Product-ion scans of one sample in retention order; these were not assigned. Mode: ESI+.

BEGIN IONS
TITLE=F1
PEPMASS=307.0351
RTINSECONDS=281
84.044 50
116.067 100
130.043 25
130.052 75
179.045 25
END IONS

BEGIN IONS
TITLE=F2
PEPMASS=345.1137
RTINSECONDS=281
86.091 50
157.138 50
181.050 100
184.048 50
189.051 100
227.050 50
235.047 50
241.061 100
249.072 100
327.089 100
END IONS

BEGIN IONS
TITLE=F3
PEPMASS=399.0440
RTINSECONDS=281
40.960 20
74.059 20
97.027 40
102.050 40
136.056 40
136.071 80
194.028 20
237.973 40
250.087 100
298.081 20
END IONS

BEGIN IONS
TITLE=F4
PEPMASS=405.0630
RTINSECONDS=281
129.105 4
206.026 13
206.034 13
222.020 100
226.153 4
244.079 8
END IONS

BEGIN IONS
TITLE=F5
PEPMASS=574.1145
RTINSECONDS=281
222.005 33
237.999 33
383.065 33
428.061 100
428.093 100
457.126 33
501.093 100
501.118 100
555.982 33
END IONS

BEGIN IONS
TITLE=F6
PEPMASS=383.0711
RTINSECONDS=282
84.042 33
189.978 66
221.999 66
222.007 50
254.031 50
319.017 66
319.040 66
351.031 82
351.060 100
383.077 66
END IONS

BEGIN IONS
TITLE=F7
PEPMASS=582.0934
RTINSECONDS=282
184.082 40
222.009 80
237.973 20
263.131 20
383.052 40
383.077 40
388.985 20
399.043 80
407.166 40
582.093 100
END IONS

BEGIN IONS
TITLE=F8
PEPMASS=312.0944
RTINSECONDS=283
112.883 50
137.072 100
138.070 50
237.984 50
END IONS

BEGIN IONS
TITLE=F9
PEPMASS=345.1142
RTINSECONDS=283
140.051 50
166.047 100
181.050 50
184.049 50
189.039 50
189.051 50
235.064 75
241.061 50
249.079 100
267.087 50
END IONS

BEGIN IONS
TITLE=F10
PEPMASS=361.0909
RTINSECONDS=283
96.015 5
124.008 53
156.025 7
167.992 11
168.005 11
182.011 7
200.018 100
214.040 7
311.061 9
343.099 7
END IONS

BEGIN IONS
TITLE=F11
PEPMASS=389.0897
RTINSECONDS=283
40.962 3
76.995 3
129.051 7
174.006 3
188.021 3
206.034 100
END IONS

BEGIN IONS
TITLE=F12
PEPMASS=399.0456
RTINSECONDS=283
97.026 42
102.048 42
102.063 14
136.059 56
136.077 28
214.954 14
237.960 14
237.973 28
250.100 100
399.049 28
END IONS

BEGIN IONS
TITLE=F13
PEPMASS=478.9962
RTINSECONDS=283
222.011 80
237.981 100
END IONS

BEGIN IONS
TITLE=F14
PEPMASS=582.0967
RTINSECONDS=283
222.017 80
237.975 20
260.040 20
263.140 20
320.057 20
351.078 20
383.082 60
399.035 100
399.085 40
420.999 40
END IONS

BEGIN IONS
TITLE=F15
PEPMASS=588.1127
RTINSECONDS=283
137.064 8
206.038 32
222.015 100
237.981 8
389.071 8
389.090 32
405.044 54
END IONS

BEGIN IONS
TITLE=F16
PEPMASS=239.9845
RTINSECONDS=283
40.961 100
98.973 11
104.101 11
116.941 11
137.072 11
165.058 11
168.083 11
168.093 11
180.102 11
END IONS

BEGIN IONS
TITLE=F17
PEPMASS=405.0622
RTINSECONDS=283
206.024 6
206.043 16
222.020 100
244.077 6
355.015 3
END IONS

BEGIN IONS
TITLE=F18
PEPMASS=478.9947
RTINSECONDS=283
222.013 100
237.977 63
237.997 47
END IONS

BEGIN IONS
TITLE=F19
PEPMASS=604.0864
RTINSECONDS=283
221.992 5
222.020 47
222.034 10
237.252 5
237.982 100
383.057 5
404.963 5
405.067 33
421.028 15
421.057 10
END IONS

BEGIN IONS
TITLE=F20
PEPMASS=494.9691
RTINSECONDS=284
205.954 8
222.016 32
223.246 8
237.988 100
238.012 8
295.962 8
END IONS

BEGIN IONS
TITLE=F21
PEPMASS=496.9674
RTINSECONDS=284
222.011 20
237.992 100
238.010 20
239.982 40
240.000 40
END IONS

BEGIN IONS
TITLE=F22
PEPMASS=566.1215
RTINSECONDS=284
206.037 21
222.009 21
339.956 11
351.023 11
351.039 21
383.066 75
404.917 53
404.957 32
548.114 21
566.117 100
END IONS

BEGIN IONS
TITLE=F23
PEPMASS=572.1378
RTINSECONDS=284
206.033 100
222.007 18
239.002 18
389.004 18
389.093 96
END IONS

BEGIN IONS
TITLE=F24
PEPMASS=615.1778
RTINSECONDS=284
237.975 100
239.989 100
416.227 100
END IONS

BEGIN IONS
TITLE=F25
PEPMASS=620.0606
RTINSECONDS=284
222.013 41
222.028 24
237.988 100
238.016 16
421.028 32
421.046 24
620.058 8
END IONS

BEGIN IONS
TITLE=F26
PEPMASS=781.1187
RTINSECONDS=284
222.007 20
237.977 40
239.974 20
564.076 20
582.086 80
582.107 100
582.141 40
598.044 20
598.085 40
781.117 80
END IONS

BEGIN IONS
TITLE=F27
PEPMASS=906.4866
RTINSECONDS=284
222.001 19
237.988 57
780.869 38
906.484 100
END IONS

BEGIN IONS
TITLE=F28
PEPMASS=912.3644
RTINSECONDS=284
222.009 9
237.988 9
239.984 9
781.105 9
851.994 9
912.353 100
END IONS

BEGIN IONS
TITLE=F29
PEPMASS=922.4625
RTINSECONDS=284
237.971 6
237.997 6
494.956 6
607.320 12
607.352 12
607.369 18
912.370 6
922.470 100
END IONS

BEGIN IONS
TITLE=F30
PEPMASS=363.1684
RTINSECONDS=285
113.064 100
END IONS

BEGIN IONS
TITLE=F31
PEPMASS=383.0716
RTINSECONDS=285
189.968 60
189.985 40
222.007 100
236.019 40
236.034 40
240.015 40
254.018 60
319.017 40
351.036 40
351.067 40
END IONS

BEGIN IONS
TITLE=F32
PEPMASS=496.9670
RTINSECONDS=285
222.015 25
237.990 100
238.988 13
239.976 25
239.989 13
298.050 13
399.040 13
END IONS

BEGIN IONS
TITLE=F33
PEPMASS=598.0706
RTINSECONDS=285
222.007 20
237.981 100
237.994 100
399.029 40
399.088 20
404.928 20
404.988 20
436.954 40
580.043 20
END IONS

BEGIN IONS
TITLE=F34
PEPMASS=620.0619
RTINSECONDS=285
222.009 21
237.994 100
394.938 4
421.037 21
421.063 13
END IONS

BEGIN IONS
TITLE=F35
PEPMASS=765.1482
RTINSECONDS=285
222.003 13
237.977 13
239.986 13
383.065 13
566.100 64
566.157 51
582.089 100
603.938 25
747.122 25
765.147 95
END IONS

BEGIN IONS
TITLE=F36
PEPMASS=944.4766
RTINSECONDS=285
112.892 33
237.984 100
238.005 67
783.050 33
844.961 33
END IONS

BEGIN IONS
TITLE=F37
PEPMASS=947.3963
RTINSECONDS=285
176.878 25
237.988 100
238.003 25
238.988 25
239.971 25
797.087 25
887.268 25
944.386 25
944.421 25
944.473 25
END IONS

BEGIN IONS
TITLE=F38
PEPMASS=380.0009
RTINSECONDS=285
94.930 100
116.057 100
196.876 100
237.994 100
END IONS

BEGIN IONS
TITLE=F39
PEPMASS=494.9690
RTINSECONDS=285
94.923 11
176.873 11
222.022 32
237.988 100
238.016 11
239.989 21
243.903 11
243.925 11
245.911 32
245.924 32
END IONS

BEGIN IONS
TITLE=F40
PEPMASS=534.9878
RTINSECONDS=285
176.867 4
176.878 4
237.988 100
336.071 6
END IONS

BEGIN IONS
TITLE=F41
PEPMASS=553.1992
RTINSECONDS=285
166.937 20
176.869 20
222.003 20
225.975 40
237.986 100
238.007 40
238.020 20
303.923 20
337.938 20
404.962 20
END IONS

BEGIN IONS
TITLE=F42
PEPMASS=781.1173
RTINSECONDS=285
237.977 50
237.990 25
239.971 25
240.000 25
582.072 50
582.093 100
582.113 50
582.123 50
585.046 25
781.124 75
END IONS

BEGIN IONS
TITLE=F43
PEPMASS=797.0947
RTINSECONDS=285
176.875 20
178.870 20
237.973 40
237.986 40
421.063 20
503.023 20
519.010 40
598.061 60
598.088 60
797.091 100
END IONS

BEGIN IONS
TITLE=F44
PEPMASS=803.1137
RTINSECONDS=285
176.875 40
178.874 20
222.007 20
237.992 80
239.978 20
405.064 40
421.016 40
421.063 60
604.055 80
604.086 100
END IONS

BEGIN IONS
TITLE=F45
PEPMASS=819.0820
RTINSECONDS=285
176.871 5
222.020 10
237.975 34
238.001 30
238.982 5
239.993 5
421.031 49
421.063 32
437.009 21
620.061 100
END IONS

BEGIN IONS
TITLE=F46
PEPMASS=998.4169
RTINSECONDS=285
176.878 33
238.003 100
239.982 33
421.048 33
424.987 33
436.986 33
611.990 33
612.032 33
620.096 33
END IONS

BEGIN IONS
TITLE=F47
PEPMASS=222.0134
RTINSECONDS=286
72.083 14
84.044 14
87.049 14
96.047 29
97.019 14
98.979 100
126.061 29
138.060 43
144.071 29
END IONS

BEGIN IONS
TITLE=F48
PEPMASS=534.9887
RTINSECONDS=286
237.990 100
END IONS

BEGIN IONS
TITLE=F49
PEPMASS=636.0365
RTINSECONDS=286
176.878 3
237.990 100
239.991 3
437.009 10
END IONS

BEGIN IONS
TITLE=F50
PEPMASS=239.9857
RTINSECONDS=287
40.962 100
END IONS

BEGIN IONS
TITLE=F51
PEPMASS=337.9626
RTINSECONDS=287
40.959 78
94.928 100
136.941 23
138.939 35
176.869 35
178.865 23
237.968 23
237.990 58
239.982 66
243.921 58
END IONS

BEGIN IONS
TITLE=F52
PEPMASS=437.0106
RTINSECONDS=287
138.944 5
140.937 4
176.882 5
178.870 5
237.986 100
238.988 15
239.982 9
240.987 11
END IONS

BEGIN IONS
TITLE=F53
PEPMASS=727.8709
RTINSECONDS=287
234.922 14
237.990 72
332.897 14
334.892 4
335.965 100
433.945 100
531.917 7
END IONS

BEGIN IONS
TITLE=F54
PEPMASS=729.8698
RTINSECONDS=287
176.874 29
234.922 25
236.914 21
237.986 95
239.984 41
335.967 100
337.961 62
433.933 69
435.944 82
473.885 15
END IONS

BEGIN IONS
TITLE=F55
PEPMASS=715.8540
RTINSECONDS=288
136.941 8
176.874 6
225.971 67
234.913 33
237.979 4
323.951 100
332.904 25
421.922 96
519.894 10
519.926 6
END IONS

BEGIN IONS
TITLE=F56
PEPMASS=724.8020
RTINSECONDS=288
136.937 3
234.917 37
332.897 100
430.871 15
528.846 7
END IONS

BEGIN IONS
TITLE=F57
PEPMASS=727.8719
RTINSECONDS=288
234.911 10
237.988 65
332.899 13
333.897 6
334.894 6
335.965 100
433.945 90
531.917 4
END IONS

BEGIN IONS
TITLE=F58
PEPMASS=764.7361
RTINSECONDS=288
136.936 3
136.946 3
176.876 44
234.924 7
332.876 3
372.829 100
433.936 3
470.807 59
568.791 14
568.808 7
END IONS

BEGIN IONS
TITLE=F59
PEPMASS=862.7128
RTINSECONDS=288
136.947 9
176.878 28
234.907 9
234.919 9
332.889 9
372.837 82
470.816 90
568.795 100
666.768 52
666.801 21
END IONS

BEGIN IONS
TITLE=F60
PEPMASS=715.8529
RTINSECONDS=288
136.934 7
225.969 60
234.911 38
234.941 7
237.994 5
239.986 5
323.955 96
332.899 39
421.919 100
519.884 10
END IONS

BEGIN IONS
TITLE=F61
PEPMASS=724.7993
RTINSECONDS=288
136.936 5
234.917 24
332.894 100
430.876 9
528.842 4
END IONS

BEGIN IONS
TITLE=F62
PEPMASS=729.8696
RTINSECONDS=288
234.915 22
236.918 11
237.990 78
239.984 34
332.894 22
334.902 19
335.964 100
337.961 59
433.944 60
435.946 70
END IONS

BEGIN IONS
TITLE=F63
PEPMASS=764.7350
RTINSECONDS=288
136.941 5
176.874 55
234.921 3
371.666 3
372.821 100
470.797 68
568.787 11
END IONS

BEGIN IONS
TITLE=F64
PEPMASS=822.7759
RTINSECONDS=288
234.913 14
332.891 100
430.870 31
528.846 42
626.835 3
END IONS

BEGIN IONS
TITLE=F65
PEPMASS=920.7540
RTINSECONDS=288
234.917 9
332.894 41
430.865 21
528.852 100
626.831 41
END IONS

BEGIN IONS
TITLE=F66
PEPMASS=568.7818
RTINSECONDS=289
136.936 4
176.876 100
274.851 4
372.826 5
372.842 4
END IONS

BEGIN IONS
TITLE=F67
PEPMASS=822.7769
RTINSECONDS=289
234.915 12
332.896 100
430.867 28
528.846 48
626.831 4
END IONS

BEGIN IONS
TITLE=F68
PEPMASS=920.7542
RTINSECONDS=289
234.915 6
332.896 45
430.867 25
528.852 100
626.824 40
END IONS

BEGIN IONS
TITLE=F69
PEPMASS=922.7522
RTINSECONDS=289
234.919 10
332.899 51
334.894 29
430.867 23
432.859 16
528.842 72
530.844 100
626.828 43
628.814 52
666.768 9
END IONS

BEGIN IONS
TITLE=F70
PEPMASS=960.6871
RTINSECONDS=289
234.915 4
332.896 5
372.829 10
372.850 5
470.794 25
470.825 15
568.797 42
666.760 100
764.719 34
862.702 5
END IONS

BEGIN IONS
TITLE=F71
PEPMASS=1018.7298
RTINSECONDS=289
332.896 18
430.865 12
528.849 77
626.828 100
724.782 8
724.831 6
822.768 6
END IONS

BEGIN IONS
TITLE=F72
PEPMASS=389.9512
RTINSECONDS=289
136.939 12
193.998 100
END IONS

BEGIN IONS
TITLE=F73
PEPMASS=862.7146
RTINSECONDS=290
176.876 13
372.829 47
470.815 100
568.790 93
666.753 32
764.691 5
END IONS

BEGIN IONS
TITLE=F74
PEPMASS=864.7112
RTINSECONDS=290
176.872 17
372.837 31
374.831 53
470.809 62
472.802 57
568.780 54
570.773 100
666.767 22
668.750 31
668.793 34
END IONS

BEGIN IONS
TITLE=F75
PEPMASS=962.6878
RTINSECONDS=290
470.815 12
472.787 25
472.815 11
568.757 28
568.787 27
570.779 46
666.742 32
668.761 100
766.764 43
766.795 19
END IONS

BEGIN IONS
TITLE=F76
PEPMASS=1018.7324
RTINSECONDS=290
332.898 19
430.873 13
528.842 90
626.824 100
724.793 9
822.775 5
822.820 4
END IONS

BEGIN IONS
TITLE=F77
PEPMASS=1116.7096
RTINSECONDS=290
332.875 4
332.898 9
430.876 5
528.845 33
626.831 100
724.804 19
822.775 16
920.706 5
920.766 9
1018.743 4
END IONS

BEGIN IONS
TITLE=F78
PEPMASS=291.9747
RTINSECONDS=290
94.929 40
194.000 100
END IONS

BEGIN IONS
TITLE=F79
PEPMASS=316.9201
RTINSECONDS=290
136.944 100
148.935 6
END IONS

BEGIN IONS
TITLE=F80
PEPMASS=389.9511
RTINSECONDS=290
136.939 8
193.998 100
END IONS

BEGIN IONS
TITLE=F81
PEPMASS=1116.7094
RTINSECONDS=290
332.904 11
430.867 6
430.893 5
528.845 44
626.813 100
724.789 18
822.791 26
920.702 4
920.778 12
END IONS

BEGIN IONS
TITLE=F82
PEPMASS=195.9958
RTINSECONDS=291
40.961 100
END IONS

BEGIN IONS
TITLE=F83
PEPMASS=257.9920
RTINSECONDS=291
257.983 100
END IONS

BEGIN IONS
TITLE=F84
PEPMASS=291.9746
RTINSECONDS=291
94.927 13
193.998 100
END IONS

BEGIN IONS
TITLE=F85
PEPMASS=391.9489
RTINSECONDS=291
40.961 11
94.929 5
136.941 13
138.934 8
176.874 3
193.996 100
195.997 88
END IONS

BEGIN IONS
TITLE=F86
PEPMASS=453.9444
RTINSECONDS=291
136.936 7
257.997 100
295.049 4
295.947 94
END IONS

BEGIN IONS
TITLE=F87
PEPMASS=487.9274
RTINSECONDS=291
136.941 13
193.996 100
234.915 3
291.965 4
END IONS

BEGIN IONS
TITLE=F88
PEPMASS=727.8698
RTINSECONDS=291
234.908 57
235.926 38
236.913 38
237.985 68
332.901 100
333.892 75
334.894 97
335.892 85
335.962 71
433.950 85
END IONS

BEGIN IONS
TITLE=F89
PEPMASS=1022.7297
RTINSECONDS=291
332.894 30
334.891 15
432.874 19
528.852 22
530.861 80
532.844 41
626.814 22
628.814 100
630.834 52
728.809 21
END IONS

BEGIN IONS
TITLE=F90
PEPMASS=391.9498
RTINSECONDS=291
40.960 19
136.942 8
138.941 12
194.002 100
195.994 84
END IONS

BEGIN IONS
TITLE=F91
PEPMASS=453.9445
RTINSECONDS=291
136.941 3
257.993 100
295.945 87
END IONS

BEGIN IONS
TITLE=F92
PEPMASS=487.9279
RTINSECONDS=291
136.941 12
193.998 100
291.977 3
END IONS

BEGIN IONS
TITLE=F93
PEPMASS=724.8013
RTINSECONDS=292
234.917 28
332.894 100
430.865 10
528.842 4
END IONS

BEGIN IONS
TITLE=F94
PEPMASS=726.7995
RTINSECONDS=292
136.937 6
234.917 27
236.913 20
332.894 100
334.894 80
372.821 5
430.882 10
432.862 15
530.848 8
END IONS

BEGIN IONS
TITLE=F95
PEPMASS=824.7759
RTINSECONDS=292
136.937 3
234.913 16
236.916 12
332.891 100
334.894 67
430.865 32
432.879 29
528.858 22
530.848 55
628.831 5
END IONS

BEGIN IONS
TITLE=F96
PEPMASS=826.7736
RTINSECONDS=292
234.923 18
236.911 12
332.896 54
334.889 100
336.892 20
430.862 17
432.859 35
434.861 15
530.851 33
532.834 36
END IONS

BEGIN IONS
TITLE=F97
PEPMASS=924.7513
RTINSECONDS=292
332.891 35
334.889 70
334.904 38
432.877 37
434.896 13
528.845 40
530.838 100
532.850 63
628.845 35
630.824 31
END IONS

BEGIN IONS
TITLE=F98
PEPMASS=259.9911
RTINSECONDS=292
40.962 100
END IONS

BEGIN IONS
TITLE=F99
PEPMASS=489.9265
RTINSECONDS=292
136.941 12
138.936 9
176.880 4
193.996 100
195.993 69
234.917 3
236.911 3
291.974 6
END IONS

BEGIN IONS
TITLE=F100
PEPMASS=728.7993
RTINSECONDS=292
234.921 26
236.913 30
332.896 41
334.891 100
336.895 37
374.823 8
374.845 6
432.865 18
434.861 12
532.831 6
END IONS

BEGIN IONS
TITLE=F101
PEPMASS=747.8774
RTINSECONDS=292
295.952 22
393.922 50
453.943 4
491.902 100
589.888 19
END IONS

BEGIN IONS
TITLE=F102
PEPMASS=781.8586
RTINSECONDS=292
193.994 13
234.917 10
291.977 27
332.888 41
389.955 100
430.876 11
487.924 40
528.826 4
528.845 5
585.902 23
END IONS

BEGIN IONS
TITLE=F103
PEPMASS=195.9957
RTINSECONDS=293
40.962 100
END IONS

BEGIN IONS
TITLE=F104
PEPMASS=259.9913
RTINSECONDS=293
40.841 6
40.962 100
END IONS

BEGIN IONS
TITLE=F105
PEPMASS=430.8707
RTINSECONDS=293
136.939 100
234.917 5
END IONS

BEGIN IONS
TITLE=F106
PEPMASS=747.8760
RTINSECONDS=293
234.917 3
257.992 4
295.952 25
393.927 51
453.958 3
491.902 100
589.885 25
END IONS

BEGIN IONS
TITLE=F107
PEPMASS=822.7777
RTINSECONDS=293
234.915 14
332.893 100
430.873 33
528.852 37
626.803 4
626.824 5
END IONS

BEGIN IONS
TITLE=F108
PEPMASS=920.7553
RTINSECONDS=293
234.913 8
332.891 41
430.876 19
528.855 100
626.817 39
END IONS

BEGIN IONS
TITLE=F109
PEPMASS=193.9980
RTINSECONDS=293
91.059 100
136.070 50
END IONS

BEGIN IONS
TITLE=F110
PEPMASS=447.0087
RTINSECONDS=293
193.994 100
END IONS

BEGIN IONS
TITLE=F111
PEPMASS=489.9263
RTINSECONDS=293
136.941 11
138.939 6
193.996 100
195.994 48
291.969 3
293.963 4
END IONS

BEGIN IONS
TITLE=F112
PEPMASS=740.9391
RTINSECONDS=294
194.004 40
234.915 7
291.972 56
332.888 12
332.911 6
349.037 60
389.952 100
447.018 94
487.930 8
544.979 16
END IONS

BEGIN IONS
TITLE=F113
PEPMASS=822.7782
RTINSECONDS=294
136.941 5
234.911 20
332.896 100
430.867 39
528.855 51
626.828 5
END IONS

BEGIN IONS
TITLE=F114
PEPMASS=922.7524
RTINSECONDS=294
234.913 9
236.913 6
332.888 43
334.891 45
430.882 25
432.876 23
528.836 74
530.851 100
626.824 21
628.831 51
END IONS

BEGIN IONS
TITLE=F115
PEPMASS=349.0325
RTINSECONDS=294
194.004 100
251.014 4
END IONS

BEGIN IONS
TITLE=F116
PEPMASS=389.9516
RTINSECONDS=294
136.939 7
193.996 100
END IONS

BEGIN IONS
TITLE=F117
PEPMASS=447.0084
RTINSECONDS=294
193.998 100
END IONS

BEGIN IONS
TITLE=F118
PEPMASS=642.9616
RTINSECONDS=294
136.944 4
193.998 100
234.923 7
291.974 42
349.040 55
389.946 10
447.015 8
END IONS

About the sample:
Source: Homo sapiens
Mass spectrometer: ABI Sciex 6600 TripleTOF
Strain: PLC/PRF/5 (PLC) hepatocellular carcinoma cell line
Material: Cultured cells
Genotype: circLARP2 knockout
Sample: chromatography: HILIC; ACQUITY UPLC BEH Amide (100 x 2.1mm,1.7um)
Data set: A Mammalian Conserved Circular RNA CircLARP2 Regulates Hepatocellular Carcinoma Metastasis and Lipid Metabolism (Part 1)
